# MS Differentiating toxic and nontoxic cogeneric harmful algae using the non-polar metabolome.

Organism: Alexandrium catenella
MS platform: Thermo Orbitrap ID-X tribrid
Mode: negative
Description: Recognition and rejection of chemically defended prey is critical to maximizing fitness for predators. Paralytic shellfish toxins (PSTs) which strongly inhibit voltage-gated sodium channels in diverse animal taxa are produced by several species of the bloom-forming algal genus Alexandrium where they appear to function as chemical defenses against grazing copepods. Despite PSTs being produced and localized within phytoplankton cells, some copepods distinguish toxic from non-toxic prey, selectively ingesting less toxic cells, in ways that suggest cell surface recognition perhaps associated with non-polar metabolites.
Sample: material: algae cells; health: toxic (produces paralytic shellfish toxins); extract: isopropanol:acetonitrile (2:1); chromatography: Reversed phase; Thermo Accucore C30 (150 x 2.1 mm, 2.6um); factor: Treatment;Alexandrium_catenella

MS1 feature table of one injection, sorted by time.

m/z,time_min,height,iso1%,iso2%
790.511,2.10,9.2e4,-,-
419.295,2.10,8.7e4,-,-
374.239,2.10,8.4e4,-,-
1466.973,2.10,8.1e4,-,-
865.416,2.10,7.6e4,-,-
595.021,2.10,7.6e4,-,-
675.150,2.10,7.4e4,-,-
320.998,2.10,7.1e4,-,-
699.194,2.11,3.2e5,45,-
489.278,2.11,2.8e5,30,-
375.236,2.11,2.6e5,-,-
401.235,2.11,2.0e5,-,-
610.473,2.11,1.5e5,-,-
401.164,2.11,1.4e5,-,-
563.282,2.11,1.1e5,-,-
847.452,2.11,1.1e5,-,-
741.443,2.11,1.0e5,-,-
365.004,2.11,7.6e4,-,-
418.996,2.11,7.3e4,-,-
879.478,2.12,1.6e5,38,-
403.300,2.12,1.4e5,-,-
611.320,2.12,8.9e4,-,-
775.431,2.12,7.6e4,-,-
513.020,2.12,7.2e4,-,-
1071.531,2.12,7.0e4,67,-
489.260,2.13,3.5e5,29,-
1269.530,2.13,2.8e5,-,-
841.438,2.13,1.8e5,44,-
871.565,2.13,1.1e5,67,-
639.388,2.13,1.1e5,-,-
1025.077,2.13,9.3e4,-,-
791.426,2.13,9.2e4,-,-
719.257,2.14,1.8e5,42,-
429.286,2.14,1.6e5,-,-
401.270,2.14,1.5e5,-,-
1051.549,2.14,1.0e5,72,-
200.859,2.14,9.0e4,-,-
395.015,2.14,7.4e4,-,-
511.269,2.14,3.9e5,30,-
987.496,2.14,3.9e5,74,-
